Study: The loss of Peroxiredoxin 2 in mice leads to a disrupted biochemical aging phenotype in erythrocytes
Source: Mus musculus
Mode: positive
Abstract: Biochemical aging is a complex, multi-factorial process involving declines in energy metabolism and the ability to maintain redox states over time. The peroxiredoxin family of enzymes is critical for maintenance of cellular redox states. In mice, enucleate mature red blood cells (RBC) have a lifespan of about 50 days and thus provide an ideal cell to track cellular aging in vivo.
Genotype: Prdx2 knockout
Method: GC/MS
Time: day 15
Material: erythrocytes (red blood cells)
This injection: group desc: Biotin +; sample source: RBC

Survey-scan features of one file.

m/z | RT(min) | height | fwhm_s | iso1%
134.1 | 7.84 | 9.7e4 | 1 | -
115.1 | 7.84 | 9.3e4 | 1 | -
88.6 | 7.84 | 7.7e4 | 2 | -
106.3 | 7.84 | 7.5e4 | 1 | -
267.1 | 7.84 | 7.5e4 | 2 | -
70.1 | 7.84 | 7.1e4 | 4 | -
72.2 | 7.84 | 2.6e5 | 1 | -
285.1 | 7.84 | 2.0e5 | 1 | 24
221.2 | 7.84 | 1.6e5 | 1 | 19
89.2 | 7.84 | 1.1e5 | 1 | -
206.2 | 7.84 | 1.1e5 | 1 | -
369.1 | 7.84 | 9.5e4 | 1 | -
103.0 | 7.84 | 9.2e4 | 1 | -
205.2 | 7.84 | 8.2e4 | 1 | -
86.3 | 7.84 | 7.8e4 | 1 | -
193.0 | 7.84 | 7.7e4 | 2 | -
265.1 | 7.85 | 1.1e5 | 1 | -
249.0 | 7.85 | 8.0e4 | 2 | -
170.1 | 7.87 | 1.0e5 | 1 | 21
149.1 | 7.89 | 8.7e4 | 1 | -
221.2 | 7.89 | 9.2e4 | 1 | 27
281.4 | 7.89 | 7.6e4 | 1 | -
74.7 | 7.90 | 1.0e5 | 2 | -
131.1 | 7.90 | 9.4e4 | 1 | -
120.1 | 7.91 | 8.2e4 | 1 | -
209.2 | 7.92 | 7.9e4 | 5 | -
58.1 | 7.92 | 7.5e4 | 4 | -
86.1 | 7.96 | 7.7e4 | 1 | -
281.2 | 7.97 | 1.1e5 | 2 | -
146.4 | 8.00 | 9.1e4 | 2 | -
86.1 | 8.01 | 1.4e5 | 1 | -
206.1 | 8.06 | 7.0e4 | 2 | -
194.1 | 8.08 | 2.3e5 | 1 | -
133.2 | 8.08 | 9.1e4 | 3 | -
149.2 | 8.08 | 7.5e4 | 3 | -
270.2 | 8.08 | 2.5e5 | 1 | 27
180.2 | 8.08 | 2.1e5 | 1 | 10
146.1 | 8.08 | 1.5e5 | 1 | -
208.1 | 8.08 | 1.4e5 | 4 | -
193.1 | 8.08 | 1.4e5 | 1 | -
76.0 | 8.08 | 1.2e5 | 1 | -
148.1 | 8.08 | 1.1e5 | 2 | -
192.0 | 8.08 | 1.0e5 | 2 | -
104.0 | 8.08 | 9.8e4 | 1 | -
178.1 | 8.08 | 9.4e4 | 1 | -
191.1 | 8.08 | 7.8e4 | 1 | -
71.2 | 8.08 | 7.7e4 | 2 | -
131.0 | 8.08 | 7.0e4 | 3 | -
194.9 | 8.09 | 2.7e5 | 2 | -
206.5 | 8.09 | 1.5e5 | 1 | -
281.1 | 8.09 | 1.1e5 | 2 | 29
192.3 | 8.09 | 1.0e5 | 2 | -
103.1 | 8.09 | 9.9e4 | 1 | -
91.1 | 8.09 | 8.5e4 | 1 | -
117.0 | 8.09 | 7.6e4 | 2 | -
59.1 | 8.09 | 1.1e5 | 1 | -
209.1 | 8.10 | 9.1e4 | 3 | -
69.1 | 8.12 | 8.2e4 | 5 | -
70.1 | 8.13 | 7.9e4 | 2 | -
218.1 | 8.13 | 1.6e5 | 1 | 15
100.1 | 8.13 | 1.3e5 | 1 | -
86.1 | 8.13 | 1.2e5 | 2 | -
188.2 | 8.13 | 7.0e4 | 2 | -
206.4 | 8.14 | 8.2e4 | 4 | -
133.1 | 8.16 | 1.0e5 | 4 | -
130.8 | 8.16 | 7.6e4 | 2 | -
230.1 | 8.16 | 3.4e5 | 1 | 21
154.4 | 8.16 | 1.7e5 | 2 | -
58.1 | 8.16 | 1.2e5 | 2 | -
71.2 | 8.16 | 1.1e5 | 2 | -
55.1 | 8.16 | 7.1e4 | 2 | -
59.1 | 8.16 | 1.3e5 | 2 | -
132.8 | 8.16 | 1.0e5 | 1 | -
66.5 | 8.16 | 7.7e4 | 2 | -
131.2 | 8.16 | 7.4e4 | 2 | -
140.1 | 8.16 | 7.1e4 | 2 | -
153.6 | 8.17 | 8.3e4 | 2 | -
146.4 | 8.17 | 1.0e5 | 2 | -
76.2 | 8.18 | 7.8e4 | 2 | -
206.6 | 8.21 | 2.1e5 | 3 | -
69.1 | 8.22 | 9.2e4 | 4 | -
281.2 | 8.22 | 8.0e4 | 4 | -
314.1 | 8.23 | 1.2e5 | 1 | -
447.0 | 8.25 | 7.4e4 | 2 | -
190.8 | 8.29 | 7.0e4 | 5 | -
206.2 | 8.30 | 8.4e4 | 1 | -
72.2 | 8.30 | 1.5e5 | 2 | -
56.1 | 8.30 | 2.0e5 | 1 | -
110.1 | 8.30 | 1.8e5 | 2 | -
294.3 | 8.30 | 1.8e5 | 2 | -
263.2 | 8.30 | 1.4e5 | 1 | -
367.3 | 8.30 | 1.4e5 | 1 | 14
221.1 | 8.30 | 1.3e5 | 2 | -
146.5 | 8.30 | 1.0e5 | 2 | -
85.2 | 8.30 | 9.3e4 | 2 | -
125.3 | 8.30 | 8.6e4 | 1 | -
338.3 | 8.30 | 8.6e4 | 2 | -
55.2 | 8.30 | 8.3e4 | 2 | -
58.2 | 8.31 | 1.8e5 | 1 | -
179.1 | 8.31 | 1.4e5 | 1 | 16
